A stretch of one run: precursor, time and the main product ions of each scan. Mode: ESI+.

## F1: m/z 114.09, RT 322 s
+++ above 30% of base peak: 114.092	90.948. + below 5%: 108.958	97.065	96.081	91.058	91.001	81.996.

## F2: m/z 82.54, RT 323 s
+++ above 30% of base peak: 80.035. ++ 5-30%: 80.108.

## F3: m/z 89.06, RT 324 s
+++ above 30% of base peak: 87.005.

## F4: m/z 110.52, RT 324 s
+++ above 30% of base peak: 87.005. ++ 5-30%: 97.010	88.005. + below 5%: 96.010	90.948.

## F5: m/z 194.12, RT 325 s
+++ above 30% of base peak: 194.117. ++ 5-30%: 170.973	141.970	135.044. + below 5%: 156.957	142.978	107.049	104.884	95.901	82.934.

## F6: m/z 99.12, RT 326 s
+++ above 30% of base peak: 97.010	88.005	87.005	81.070. + below 5%: 90.948	81.034.

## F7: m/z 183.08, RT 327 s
+++ above 30% of base peak: 113.964	105.034. ++ 5-30%: 183.080	159.969	141.959	131.974. + below 5%: 177.956	155.974	97.969	90.948.

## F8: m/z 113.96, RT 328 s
+++ above 30% of base peak: 113.964	90.948. ++ 5-30%: 108.959	96.081	91.002. + below 5%: 97.065	91.058	81.996.

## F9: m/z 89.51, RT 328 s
+++ above 30% of base peak: 87.005. + below 5%: 87.506.

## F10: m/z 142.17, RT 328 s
+++ above 30% of base peak: 113.964. ++ 5-30%: 131.974	90.948. + below 5%: 130.966	106.943	97.969	89.940	88.932.

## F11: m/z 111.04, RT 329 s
+++ above 30% of base peak: 97.010	88.005. ++ 5-30%: 93.070	87.005. + below 5%: 83.050.

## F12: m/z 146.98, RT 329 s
+++ above 30% of base peak: 123.964. ++ 5-30%: 124.015	105.954. + below 5%: 146.980	84.960.

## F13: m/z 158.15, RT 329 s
+++ above 30% of base peak: 158.154. ++ 5-30%: 106.992	102.092. + below 5%: 125.003	116.107.

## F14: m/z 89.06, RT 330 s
+++ above 30% of base peak: 87.005.

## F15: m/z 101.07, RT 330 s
+++ above 30% of base peak: 83.050. ++ 5-30%: 101.072	89.002. + below 5%: 98.008	90.001	84.089.

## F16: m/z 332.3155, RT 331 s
+++ above 30% of base peak: 332.316	284.295. ++ 5-30%: 122.081. + below 5%: 314.305	270.278	118.087	88.076	86.061	85.102.

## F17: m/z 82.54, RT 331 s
+++ above 30% of base peak: 80.035.

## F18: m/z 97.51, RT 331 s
+++ above 30% of base peak: 86.007. ++ 5-30%: 95.012	90.948	89.112	88.953	87.041.

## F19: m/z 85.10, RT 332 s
+++ above 30% of base peak: 84.960. ++ 5-30%: 85.065	85.029. + below 5%: 85.051	84.912.

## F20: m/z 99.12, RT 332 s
+++ above 30% of base peak: 97.010	88.005	81.070. ++ 5-30%: 87.005.

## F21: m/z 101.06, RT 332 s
+++ above 30% of base peak: 101.060	83.050. ++ 5-30%: 89.002. + below 5%: 84.089	83.086.

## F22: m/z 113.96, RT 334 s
+++ above 30% of base peak: 113.964	90.948. ++ 5-30%: 108.958	96.081	91.002. + below 5%: 91.058	81.996.

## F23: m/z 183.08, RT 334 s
+++ above 30% of base peak: 113.964	105.034. ++ 5-30%: 183.080	159.969	141.959	131.974. + below 5%: 177.956	155.975	130.966	109.102	95.086	90.948.

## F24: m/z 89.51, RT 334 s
+++ above 30% of base peak: 87.005. + below 5%: 87.506.

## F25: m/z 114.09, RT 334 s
+++ above 30% of base peak: 114.092	90.948. + below 5%: 108.959	96.081	91.002	81.996.

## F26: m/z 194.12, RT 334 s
+++ above 30% of base peak: 194.117	135.044. ++ 5-30%: 170.973	141.970. + below 5%: 156.957	152.962	147.957	147.903	116.076	102.112	82.934.

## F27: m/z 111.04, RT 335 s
+++ above 30% of base peak: 97.010	88.005. ++ 5-30%: 93.070	87.005. + below 5%: 83.050.

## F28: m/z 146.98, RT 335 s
+++ above 30% of base peak: 123.965. ++ 5-30%: 124.015	105.954. + below 5%: 146.980	119.086	84.960.

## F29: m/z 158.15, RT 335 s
+++ above 30% of base peak: 158.154. ++ 5-30%: 125.003	102.092. + below 5%: 110.037	106.992	97.008.

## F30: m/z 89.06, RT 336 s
+++ above 30% of base peak: 87.005.

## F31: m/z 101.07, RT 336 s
+++ above 30% of base peak: 83.050. ++ 5-30%: 101.072	89.002. + below 5%: 98.007	90.001	84.089.

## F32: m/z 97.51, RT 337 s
+++ above 30% of base peak: 86.007. ++ 5-30%: 90.948	90.023	88.952	83.074.

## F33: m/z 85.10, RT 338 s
+++ above 30% of base peak: 84.960. ++ 5-30%: 85.065	85.029. + below 5%: 85.051	84.072.

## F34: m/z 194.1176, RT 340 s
+++ above 30% of base peak: 194.117	135.044. ++ 5-30%: 170.973	141.971. + below 5%: 142.978	82.934.

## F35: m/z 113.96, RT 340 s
+++ above 30% of base peak: 113.964	90.948. ++ 5-30%: 108.959	96.081	91.002. + below 5%: 91.058	81.996.

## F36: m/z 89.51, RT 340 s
+++ above 30% of base peak: 87.005. + below 5%: 87.506.

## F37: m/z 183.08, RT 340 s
+++ above 30% of base peak: 113.964	105.034. ++ 5-30%: 183.080	159.969	141.959	131.974. + below 5%: 177.956	155.975	130.966	97.969	90.948.

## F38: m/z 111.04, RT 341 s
+++ above 30% of base peak: 97.010	88.005. ++ 5-30%: 87.005	83.050. + below 5%: 93.070.

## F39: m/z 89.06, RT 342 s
+++ above 30% of base peak: 87.005. + below 5%: 86.506.

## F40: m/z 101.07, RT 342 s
+++ above 30% of base peak: 101.071	83.050. ++ 5-30%: 98.008	89.002. + below 5%: 84.089	83.086.

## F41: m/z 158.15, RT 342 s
+++ above 30% of base peak: 158.154. ++ 5-30%: 102.092. + below 5%: 125.003	123.139	106.992.

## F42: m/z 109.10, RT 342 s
+++ above 30% of base peak: 109.101	86.007	81.070. + below 5%: 107.086	95.012	81.034.

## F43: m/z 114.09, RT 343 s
+++ above 30% of base peak: 114.092	90.948. ++ 5-30%: 91.002. + below 5%: 108.958	96.081	91.058	81.996.

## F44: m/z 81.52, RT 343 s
+++ above 30% of base peak: 81.070	81.018. ++ 5-30%: 81.046.

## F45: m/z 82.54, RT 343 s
+++ above 30% of base peak: 80.035.

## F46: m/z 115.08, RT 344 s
+++ above 30% of base peak: 97.065. ++ 5-30%: 92.000. + below 5%: 82.995	82.015.

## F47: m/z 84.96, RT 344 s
+++ above 30% of base peak: 84.960. ++ 5-30%: 85.065	85.051	85.029. + below 5%: 84.912	84.011.

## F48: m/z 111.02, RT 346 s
+++ above 30% of base peak: 97.010	88.005. ++ 5-30%: 87.005.

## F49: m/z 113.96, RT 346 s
+++ above 30% of base peak: 113.964	90.948. ++ 5-30%: 108.959	96.081	91.002. + below 5%: 97.065	91.058	86.060.

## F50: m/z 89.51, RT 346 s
+++ above 30% of base peak: 87.005. + below 5%: 87.506.

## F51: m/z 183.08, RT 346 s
+++ above 30% of base peak: 113.964	105.034. ++ 5-30%: 183.080	159.969	155.975	141.959	131.974. + below 5%: 177.956	97.969	95.049	90.948.

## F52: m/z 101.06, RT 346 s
+++ above 30% of base peak: 101.060	83.050. ++ 5-30%: 89.002	84.089.

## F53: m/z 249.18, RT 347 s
+++ above 30% of base peak: 161.096	150.068. ++ 5-30%: 249.183	160.124. + below 5%: 176.119	133.102	80.042.

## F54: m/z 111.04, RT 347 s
+++ above 30% of base peak: 97.010	88.005. ++ 5-30%: 93.070	87.005.

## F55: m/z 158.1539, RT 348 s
+++ above 30% of base peak: 158.154. ++ 5-30%: 102.092. + below 5%: 131.100	125.002	106.992.

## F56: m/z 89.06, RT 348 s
+++ above 30% of base peak: 87.005.

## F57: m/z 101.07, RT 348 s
+++ above 30% of base peak: 101.071	83.050. ++ 5-30%: 89.003. + below 5%: 90.001	84.089.

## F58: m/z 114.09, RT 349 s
+++ above 30% of base peak: 114.092	90.948. ++ 5-30%: 91.002. + below 5%: 108.958	97.065	96.081	91.058	82.014	81.996.

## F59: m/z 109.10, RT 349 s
+++ above 30% of base peak: 109.101	86.007	81.070. + below 5%: 107.086	95.012	88.953	81.034.

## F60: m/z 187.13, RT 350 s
+++ above 30% of base peak: 187.126	88.022. ++ 5-30%: 173.083	159.008	116.952	116.002	84.960	83.086. + below 5%: 140.997	119.975	118.968	117.960	112.042	105.048.

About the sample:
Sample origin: Streptomyces albus
Mass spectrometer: Q Exactive
Preparation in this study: Grown on ISP2 agar for 6 days; extracted with butanol or methanol; analysed on a Q Exactive.
Medium: ISP2 agar
Time: 6 days
Strain: ATCC 21838
Extract: methanol
Data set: Streptomyces albus ATCC 21838
